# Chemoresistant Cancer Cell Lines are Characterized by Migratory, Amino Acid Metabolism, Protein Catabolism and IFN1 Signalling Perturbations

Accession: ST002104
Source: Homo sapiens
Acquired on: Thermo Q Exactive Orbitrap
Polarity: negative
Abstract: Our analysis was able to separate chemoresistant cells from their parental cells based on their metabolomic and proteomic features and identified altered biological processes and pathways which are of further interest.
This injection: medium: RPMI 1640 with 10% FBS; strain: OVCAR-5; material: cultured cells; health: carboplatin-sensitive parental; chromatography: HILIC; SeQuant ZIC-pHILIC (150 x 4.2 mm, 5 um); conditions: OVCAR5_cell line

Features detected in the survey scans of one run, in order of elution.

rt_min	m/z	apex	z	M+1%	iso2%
3.38	92.0674	4.8e5	-	-	-
3.39	316.2936	1.8e6	-	-	-
3.39	532.9937	1.2e6	-	-	-
3.39	225.1852	1.2e6	-	-	-
3.39	822.5757	1.1e6	-	-	-
3.39	666.5358	5.5e5	-	-	-
3.39	94.0673	4.0e5	-	-	-
3.41	255.2769	2.6e6	-	-	-
3.41	213.1857	1.9e6	-	-	-
3.41	269.2117	1.3e6	-	-	-
3.41	696.5668	1.2e6	-	-	-
3.41	685.5427	1.1e6	-	-	-
3.41	319.7597	7.3e5	-	-	-
3.41	295.2269	7.0e5	-	-	-
3.41	337.3300	6.8e5	-	-	-
3.41	313.2748	6.4e5	-	-	-
3.42	659.5453	1.4e6	1	59	-
3.42	241.0717	1.0e6	-	-	-
3.42	359.2799	1.0e6	-	-	-
3.42	761.5435	9.6e5	-	-	-
3.42	790.5235	8.6e5	-	-	-
3.42	301.2383	6.9e5	-	-	-
3.44	239.1283	1.2e6	-	-	-
3.44	236.1050	8.6e5	-	-	-
3.44	487.3050	5.5e5	-	-	-
3.44	116.0715	4.5e5	-	-	-
3.45	449.2154	1.4e6	-	-	-
3.45	221.1544	1.1e6	-	-	-
3.45	371.2987	1.0e6	-	-	-
3.45	694.5655	8.3e5	-	-	-
3.45	786.5282	5.8e5	-	-	-
3.45	572.1246	5.7e5	-	-	-
3.45	574.1232	5.6e5	-	-	-
3.45	205.8667	5.2e5	-	-	-
3.45	229.2071	4.9e5	-	-	-
3.45	714.5087	4.4e5	-	-	-
3.47	96.9353	2.0e6	-	-	-
3.47	244.1371	9.3e5	-	-	-
3.47	357.2824	9.2e5	-	-	-
3.47	100.9855	4.8e5	-	-	-
3.48	357.7844	8.2e5	-	-	-
3.48	373.2949	8.0e5	-	-	-
3.48	301.2166	5.7e5	-	-	-
3.50	695.5634	2.8e6	-	-	-
3.50	447.2168	2.7e6	1	31	-
3.50	271.2273	1.7e6	-	-	-
3.50	713.5735	1.3e6	-	-	-
3.50	522.2830	1.2e6	-	-	-
3.50	485.1912	9.8e5	-	-	-
3.50	623.3190	6.9e5	-	-	-
3.50	455.1985	5.6e5	-	-	-
3.51	667.5318	1.9e6	1	48	-
3.51	345.2634	1.3e6	-	-	-
3.51	483.1932	1.3e6	-	-	-
3.51	541.4467	1.0e6	-	-	-
3.51	191.1364	7.9e5	-	-	-
3.51	197.1545	7.8e5	-	-	-
3.51	376.2506	6.9e5	-	-	-
3.53	183.1555	1.5e6	-	-	-
3.53	513.4148	1.5e6	1	41	-
3.53	183.1168	1.1e6	-	-	-
3.53	183.1653	1.0e6	-	-	-
3.53	371.9676	9.7e5	-	-	-
3.53	373.9656	5.2e5	-	-	-
3.54	288.1272	2.2e6	-	-	-
3.54	261.0487	5.1e5	-	-	-
3.54	419.3187	3.2e5	-	-	-
3.56	460.9000	7.8e5	-	-	-
3.56	369.9692	7.5e5	-	-	-
3.56	129.0554	3.4e5	-	-	-
3.57	205.1593	1.5e6	-	-	-
3.57	229.1802	7.7e5	-	-	-
3.57	779.5629	6.6e5	-	-	-
3.57	764.5070	6.5e5	-	-	-
3.57	712.5758	6.0e5	-	-	-
3.57	741.6050	5.8e5	-	-	-
3.57	481.6294	5.3e5	-	-	-
3.59	571.2874	7.2e5	-	-	-
3.59	714.5760	6.8e5	-	-	-
3.59	377.2328	4.2e5	-	-	-
3.60	283.2378	1.2e6	-	-	-
3.60	169.1230	6.6e5	-	-	-
3.60	474.2855	4.9e5	-	-	-
3.60	116.0714	3.9e5	-	-	-
3.62	181.1231	1.3e6	-	-	-
3.62	348.2835	6.9e5	-	-	-
3.62	253.1437	6.9e5	-	-	-
3.62	366.1201	6.0e5	-	-	-
3.62	337.3302	5.6e5	-	-	-
3.62	427.1678	5.0e5	-	-	-
3.62	409.2005	4.9e5	-	-	-
3.62	748.5247	4.3e5	-	-	-
3.63	211.1336	5.8e5	-	-	-
3.65	353.2329	7.0e5	-	-	-
3.65	171.0661	4.2e5	-	-	-
3.66	807.5929	7.9e5	-	-	-
3.66	342.3088	5.6e5	-	-	-
3.66	396.6934	4.0e5	-	-	-
3.66	130.9309	3.2e5	-	-	-
3.68	569.2726	8.1e5	-	-	-
3.68	355.2480	4.4e5	-	-	-
3.68	686.5444	4.2e5	-	-	-
3.69	187.1337	5.2e5	-	-	-
3.69	100.9854	4.7e5	-	-	-
3.69	861.5484	4.5e5	-	-	-
3.69	480.3075	4.2e5	-	-	-
3.69	845.5715	3.3e5	-	-	-
3.71	498.2888	7.2e5	-	-	-
3.71	790.5237	6.2e5	-	-	-
3.71	329.1900	5.8e5	-	-	-
3.71	204.8374	4.0e5	-	-	-
3.71	146.0536	3.6e5	-	-	-
3.71	212.8612	2.6e5	-	-	-
3.72	582.3402	1.5e6	-	-	-
3.72	391.2887	4.4e5	-	-	-
3.74	238.1080	6.6e5	-	-	-
3.74	355.2848	3.6e5	-	-	-
3.74	500.2771	2.7e5	-	-	-
3.75	116.9343	5.9e5	-	-	-
3.75	215.1649	5.9e5	-	-	-
3.75	650.4941	4.6e5	-	-	-
3.75	301.7942	4.5e5	-	-	-
3.75	331.2757	4.0e5	-	-	-
3.75	481.6295	3.3e5	-	-	-
3.77	766.5259	4.4e5	-	-	-
3.78	806.5915	1.4e6	-	-	-
3.78	365.7313	4.8e5	-	-	-
3.80	155.1075	6.3e5	-	-	-
3.80	169.0980	4.7e5	-	-	-
3.80	764.5651	4.4e5	-	-	-
3.80	429.1650	3.5e5	-	-	-
3.81	652.4931	6.2e5	-	-	-
3.81	584.3545	6.2e5	-	-	-
3.81	457.1964	4.2e5	-	-	-
3.81	390.6996	4.1e5	-	-	-
3.81	157.0505	3.9e5	-	-	-
3.81	390.7256	3.6e5	-	-	-
3.81	129.0555	3.5e5	-	-	-
3.84	778.5588	1.5e6	-	-	-
3.84	763.5592	1.3e6	-	-	-
3.84	691.3987	5.7e5	-	-	-
3.84	413.0234	5.2e5	-	-	-
3.84	372.7340	3.8e5	-	-	-
3.84	210.8630	2.8e5	-	-	-
3.84	92.0674	2.6e5	-	-	-
3.86	431.9921	6.2e5	-	-	-
3.86	176.8677	3.6e5	-	-	-
3.86	132.8779	3.1e5	-	-	-
3.86	143.0347	2.5e5	-	-	-
3.87	203.8687	6.6e5	-	-	-
3.87	478.6239	6.0e5	-	-	-
3.87	389.6907	5.9e5	-	-	-
3.87	396.6937	3.9e5	-	-	-
3.87	483.6278	3.8e5	-	-	-
3.89	432.9870	2.5e6	1	23	22
3.89	663.3660	4.8e5	-	-	-
3.89	202.0904	3.7e5	-	-	-
3.89	790.5214	3.5e5	-	-	-
3.89	117.0343	3.4e5	-	-	-
3.90	374.7315	5.4e5	-	-	-
3.90	785.4263	5.2e5	-	-	-
3.90	367.7298	2.9e5	-	-	-
3.92	224.8013	5.0e5	-	-	-
3.93	565.5585	1.0e6	-	-	-
3.93	436.2820	6.8e5	-	-	-
3.93	98.9667	6.6e5	-	-	-
3.93	832.6050	5.9e5	-	-	-
3.93	579.5281	4.1e5	-	-	-
3.95	127.8970	2.1e6	-	-	-
3.95	567.5564	5.5e5	-	-	-
3.95	295.7671	4.4e5	-	-	-
3.95	762.5463	3.4e5	-	-	-
3.95	221.1547	3.0e5	-	-	-
3.96	476.6260	1.8e6	-	-	-
3.96	89.0242	1.6e6	-	-	-
3.96	189.8644	7.4e5	-	-	-
3.96	200.1415	6.7e5	-	-	-
3.96	587.2005	5.2e5	-	-	-
3.96	307.7612	4.6e5	-	-	-
3.96	874.6154	3.5e5	-	-	-
3.96	623.3185	3.2e5	-	-	-
3.96	300.7571	2.7e5	-	-	-
3.98	387.6931	2.5e6	-	-	-
3.98	542.3452	6.2e5	-	-	-
3.98	583.3443	5.8e5	-	-	-
3.99	490.5954	2.0e6	-	-	-
3.99	515.3274	1.3e6	-	-	-
3.99	229.7908	7.6e5	-	-	-
3.99	381.2026	5.2e5	-	-	-
3.99	583.5242	5.0e5	-	-	-
3.99	311.7354	4.0e5	-	-	-
4.01	492.5936	2.2e6	-	-	-
4.01	740.4972	9.8e5	1	36	-
4.01	238.7561	8.5e5	-	-	-
4.01	278.7967	7.7e5	-	-	-
4.01	581.5262	6.7e5	-	-	-
4.01	205.8669	6.5e5	-	-	-
4.01	315.7307	6.1e5	-	-	-
4.01	402.6649	3.8e5	-	-	-
4.01	849.6017	3.6e5	-	-	-
